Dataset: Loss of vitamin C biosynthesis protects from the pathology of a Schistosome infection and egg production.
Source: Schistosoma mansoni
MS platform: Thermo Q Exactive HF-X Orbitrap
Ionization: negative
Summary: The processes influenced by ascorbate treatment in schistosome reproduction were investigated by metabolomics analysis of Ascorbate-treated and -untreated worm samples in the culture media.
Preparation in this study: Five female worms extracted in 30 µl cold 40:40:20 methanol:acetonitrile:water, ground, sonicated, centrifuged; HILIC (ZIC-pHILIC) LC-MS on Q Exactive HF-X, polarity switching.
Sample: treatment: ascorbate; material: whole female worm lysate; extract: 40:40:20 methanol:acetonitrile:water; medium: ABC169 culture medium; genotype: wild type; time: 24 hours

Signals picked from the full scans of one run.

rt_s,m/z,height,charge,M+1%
176,120.035,5.7e5,-,-
176,156.001,4.7e5,-,-
176,95.980,4.0e5,-,-
176,160.062,3.5e5,-,-
176,147.066,3.5e5,-,-
176,203.129,3.2e5,-,-
176,119.071,3.0e5,-,-
176,136.991,2.5e5,-,-
176,231.135,2.3e5,-,-
176,133.051,2.2e5,-,-
176,102.020,2.0e5,-,-
176,253.218,1.9e5,-,-
176,227.104,1.8e5,-,-
176,127.015,1.5e5,-,-
176,457.236,1.3e5,-,-
176,197.155,1.3e5,-,-
176,311.296,1.1e5,-,-
177,137.940,1.8e6,-,-
177,166.054,1.8e6,1,9
177,172.958,1.3e6,-,-
177,218.103,1.2e6,-,-
177,76.970,1.2e6,-,-
177,139.938,3.0e5,-,-
177,409.236,2.9e5,-,-
177,187.109,2.7e5,-,-
177,228.161,1.9e5,-,-
177,596.255,1.8e5,-,-
177,298.157,1.7e5,-,-
177,134.865,1.7e5,-,-
177,109.942,1.6e5,-,-
177,227.023,1.4e5,-,-
177,162.866,1.4e5,-,-
177,163.061,1.4e5,-,-
177,169.050,1.1e5,-,-
177,255.159,1.1e5,-,-
177,183.066,1.1e5,-,-
177,158.090,1.1e5,-,-
177,250.145,9.7e4,-,-
178,298.943,2.1e6,-,-
178,217.119,4.0e5,-,-
178,106.981,3.2e5,-,-
178,169.098,2.9e5,-,-
178,132.868,2.8e5,-,-
178,138.056,2.8e5,-,-
178,249.136,2.3e5,-,-
178,201.125,2.0e5,-,-
178,325.311,1.6e5,-,-
178,153.067,1.1e5,-,-
179,135.051,4.7e5,-,-
179,160.868,3.6e5,-,-
179,255.237,3.5e5,-,-
179,99.020,1.4e5,-,-
179,154.966,1.2e5,-,-
180,88.004,4.0e5,-,-
180,72.993,3.1e5,-,-
180,248.086,1.2e5,-,-
181,122.025,3.9e5,-,-
181,135.034,3.5e5,-,-
181,841.580,2.4e5,-,-
181,151.903,1.8e5,-,-
181,239.202,1.6e5,-,-
181,221.155,1.3e5,-,-
181,232.033,1.1e5,-,-
181,244.966,9.1e4,-,-
182,166.051,1.3e6,1,9
182,152.986,5.4e5,-,-
182,135.036,4.2e5,-,-
182,215.982,3.7e5,-,-
182,154.947,3.5e5,-,-
182,435.252,3.3e5,-,-
182,294.083,2.7e5,-,-
182,391.286,2.6e5,-,-
182,289.070,2.6e5,-,-
182,869.611,2.1e5,-,-
182,217.014,1.6e5,-,-
182,173.958,1.5e5,-,-
182,232.036,1.4e5,-,-
182,136.045,1.4e5,-,-
182,236.096,1.3e5,-,-
182,167.020,1.3e5,-,-
182,189.113,1.2e5,-,-
184,196.065,2.8e5,-,-
184,239.060,2.3e5,-,-
184,136.078,2.3e5,-,-
184,136.051,2.3e5,-,-
184,167.837,1.8e5,-,-
184,176.039,1.8e5,-,-
184,232.925,1.6e5,-,-
184,219.107,1.4e5,-,-
184,155.037,1.4e5,-,-
184,194.046,1.2e5,-,-
184,326.111,1.2e5,-,-
184,246.057,1.1e5,-,-
184,507.328,9.9e4,-,-
184,186.114,9.4e4,-,-
184,108.045,9.1e4,-,-
185,944.639,1.5e5,1,56
186,346.133,5.5e5,-,-
186,238.109,4.0e5,-,-
186,846.624,2.1e5,-,-
186,254.080,2.1e5,-,-
186,722.513,2.1e5,-,-
186,792.556,1.8e5,-,-
186,867.595,1.6e5,-,-
186,648.324,1.5e5,-,-
186,308.187,1.5e5,-,-
186,842.555,1.4e5,-,-
186,242.967,1.4e5,-,-
186,748.529,1.2e5,-,-
186,550.315,1.1e5,-,-
187,293.080,1.3e6,-,-
187,270.102,1.3e6,-,-
187,145.051,7.4e5,-,-
187,233.022,3.3e5,-,-
187,136.077,2.4e5,-,-
187,894.624,2.3e5,-,-
187,916.607,2.0e5,-,-
187,170.997,1.9e5,-,-
187,259.120,1.8e5,-,-
187,232.979,1.5e5,-,-
187,157.006,1.5e5,-,-
187,282.252,1.5e5,-,-
187,198.054,1.5e5,-,-
187,211.028,1.4e5,-,-
188,231.033,1.3e6,-,-
188,309.054,2.7e5,-,-
188,240.970,2.7e5,-,-
188,342.146,2.0e5,-,-
188,240.161,1.4e5,-,-
188,645.305,1.3e5,-,-
188,97.030,1.3e5,-,-
188,236.106,1.2e5,-,-
188,261.088,1.2e5,-,-
188,865.579,1.1e5,-,-
188,225.088,9.0e4,-,-
189,217.048,1.8e6,-,-
189,252.124,9.8e5,1,22
189,135.053,5.6e5,-,-
189,135.052,4.4e5,-,-
189,135.037,4.4e5,-,-
189,237.092,2.6e5,-,-
189,129.039,2.3e5,-,-
189,844.608,2.0e5,-,-
189,74.025,1.9e5,-,-
189,255.310,1.2e5,-,-
190,144.075,1.1e5,-,-
190,287.090,1.1e5,-,-
190,153.031,1.1e5,-,-
191,135.042,1.1e6,-,-
191,135.036,4.6e5,-,-
191,309.062,3.2e5,-,-
191,624.324,1.8e5,-,-
191,118.051,1.6e5,-,-
191,185.028,1.2e5,-,-
191,77.829,8.9e4,-,-
191,187.061,8.6e4,-,-
193,241.072,2.4e6,-,-
193,135.048,1.4e6,-,-
193,355.056,5.7e5,-,-
193,189.040,3.5e5,-,-
193,175.038,2.6e5,-,-
193,376.035,1.7e5,-,-
193,223.028,1.4e5,-,-
193,248.086,1.2e5,-,-
193,173.009,1.1e5,-,-
193,213.077,1.0e5,-,-
194,99.045,1.8e6,-,-
194,173.045,3.7e5,-,-
194,79.957,2.7e5,-,-
194,643.289,1.8e5,-,-
194,179.071,1.3e5,-,-
194,141.019,1.3e5,-,-
194,299.027,1.1e5,-,-
194,185.046,9.8e4,-,-
195,135.042,1.4e6,-,-
195,158.871,6.5e5,-,-
195,142.026,4.1e5,-,-
195,135.055,3.8e5,-,-
195,126.936,2.2e5,-,-
195,155.874,2.1e5,-,-
195,139.040,1.6e5,-,-
195,136.974,1.0e5,-,-
196,135.058,2.3e5,-,-
196,160.869,1.7e5,-,-
196,352.928,1.6e5,-,-
196,201.113,1.5e5,-,-
196,87.030,1.2e5,-,-
196,465.304,9.5e4,-,-
196,77.874,8.4e4,-,-
197,625.336,1.0e6,1,28
197,135.049,8.0e5,-,-
197,391.005,2.1e5,-,-
197,185.155,1.8e5,-,-
197,271.105,1.4e5,-,-
197,564.137,1.3e5,-,-
197,570.284,1.1e5,-,-
197,217.108,1.1e5,-,-
197,155.037,1.0e5,-,-
197,162.019,1.0e5,-,-
197,867.596,9.3e4,-,-
